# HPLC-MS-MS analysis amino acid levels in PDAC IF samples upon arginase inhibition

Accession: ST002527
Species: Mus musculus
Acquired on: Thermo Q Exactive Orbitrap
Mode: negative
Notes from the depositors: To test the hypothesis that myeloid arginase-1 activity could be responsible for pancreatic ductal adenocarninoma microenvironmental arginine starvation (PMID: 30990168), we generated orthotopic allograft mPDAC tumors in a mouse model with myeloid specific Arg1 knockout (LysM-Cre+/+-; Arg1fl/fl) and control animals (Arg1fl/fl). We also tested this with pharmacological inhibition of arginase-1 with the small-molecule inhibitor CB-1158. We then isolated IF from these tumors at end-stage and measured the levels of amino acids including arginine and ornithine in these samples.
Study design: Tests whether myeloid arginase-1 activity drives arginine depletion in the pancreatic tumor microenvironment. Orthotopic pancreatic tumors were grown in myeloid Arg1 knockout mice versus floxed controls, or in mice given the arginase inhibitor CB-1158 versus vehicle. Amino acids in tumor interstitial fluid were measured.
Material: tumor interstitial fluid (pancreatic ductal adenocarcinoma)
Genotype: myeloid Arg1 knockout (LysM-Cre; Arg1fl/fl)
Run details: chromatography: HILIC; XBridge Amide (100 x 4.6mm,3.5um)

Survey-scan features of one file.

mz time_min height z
134.865 7.73 1.1e5 -
174.013 7.73 1.1e5 -
135.971 7.73 1.1e5 -
322.060 7.73 1.0e5 -
250.045 7.73 1.0e5 -
249.079 7.73 8.6e4 -
197.067 7.73 7.9e4 -
293.052 7.73 7.8e4 -
377.164 7.73 7.8e4 -
311.062 7.73 7.6e4 -
340.071 7.73 7.2e4 -
244.032 7.73 7.1e4 -
292.092 7.73 7.1e4 -
105.051 7.73 7.0e4 -
187.022 7.73 6.7e4 -
221.976 7.73 6.4e4 -
188.020 7.73 5.2e4 -
66.018 7.73 4.8e4 -
229.987 7.73 4.6e4 -
239.165 7.73 3.9e4 -
84.009 7.73 3.4e4 -
200.020 7.73 3.3e4 -
327.233 7.73 3.3e4 -
173.026 7.76 4.0e5 -
241.093 7.76 3.0e5 -
296.099 7.76 2.4e5 -
367.136 7.76 2.2e5 -
211.082 7.76 2.1e5 -
227.077 7.76 1.4e5 -
72.993 7.76 1.4e5 -
298.114 7.76 1.1e5 -
267.035 7.76 1.0e5 -
126.020 7.76 9.2e4 -
134.944 7.76 7.1e4 -
156.998 7.76 6.9e4 -
132.967 7.76 6.3e4 -
243.135 7.76 6.2e4 -
88.821 7.76 4.7e4 -
209.004 7.76 4.7e4 -
349.126 7.78 4.2e5 1
280.104 7.78 2.4e5 -
211.001 7.78 1.8e5 -
98.025 7.78 1.8e5 -
162.077 7.78 1.6e5 -
338.073 7.78 1.5e5 -
144.030 7.78 1.4e5 -
152.048 7.78 1.3e5 -
172.031 7.78 1.2e5 -
100.040 7.78 1.1e5 -
104.035 7.78 6.8e4 -
369.152 7.78 6.6e4 -
94.991 7.78 5.7e4 -
158.046 7.78 4.8e4 -
125.900 7.80 1.3e5 -
145.062 7.80 1.1e5 -
159.011 7.80 8.2e4 -
127.051 7.80 5.5e4 -
86.025 7.80 4.1e4 -
201.025 7.83 2.1e5 -
134.895 7.83 1.5e5 -
223.020 7.83 1.4e5 -
351.141 7.83 1.1e5 -
129.032 7.83 9.7e4 -
156.001 7.83 7.2e4 -
84.046 7.83 4.7e4 -
147.044 7.83 3.4e4 -
320.063 7.85 6.4e5 1
302.052 7.85 4.5e5 1
133.052 7.85 3.3e5 -
157.994 7.85 2.4e5 -
124.040 7.85 1.9e5 -
187.073 7.85 1.7e5 -
89.417 7.85 1.5e5 -
210.038 7.85 1.5e5 -
266.070 7.85 1.1e5 -
238.994 7.85 1.1e5 -
141.011 7.85 9.9e4 -
319.079 7.85 9.0e4 -
185.994 7.85 8.8e4 -
141.023 7.85 8.5e4 -
257.078 7.85 7.6e4 -
253.999 7.85 7.1e4 -
133.046 7.85 6.2e4 -
224.023 7.85 6.0e4 -
203.023 7.85 4.8e4 -
89.113 7.87 5.2e5 -
217.108 7.87 2.0e5 -
272.097 7.87 1.4e5 -
203.067 7.87 1.1e5 -
202.108 7.87 9.5e4 -
158.118 7.87 8.8e4 -
164.012 7.87 6.5e4 -
262.129 7.87 6.4e4 -
302.001 7.87 6.3e4 -
238.025 7.87 5.5e4 -
141.062 7.87 4.2e4 -
213.013 7.87 3.5e4 -
189.091 7.90 5.7e5 -
308.099 7.90 4.7e5 1
278.044 7.90 2.6e5 -
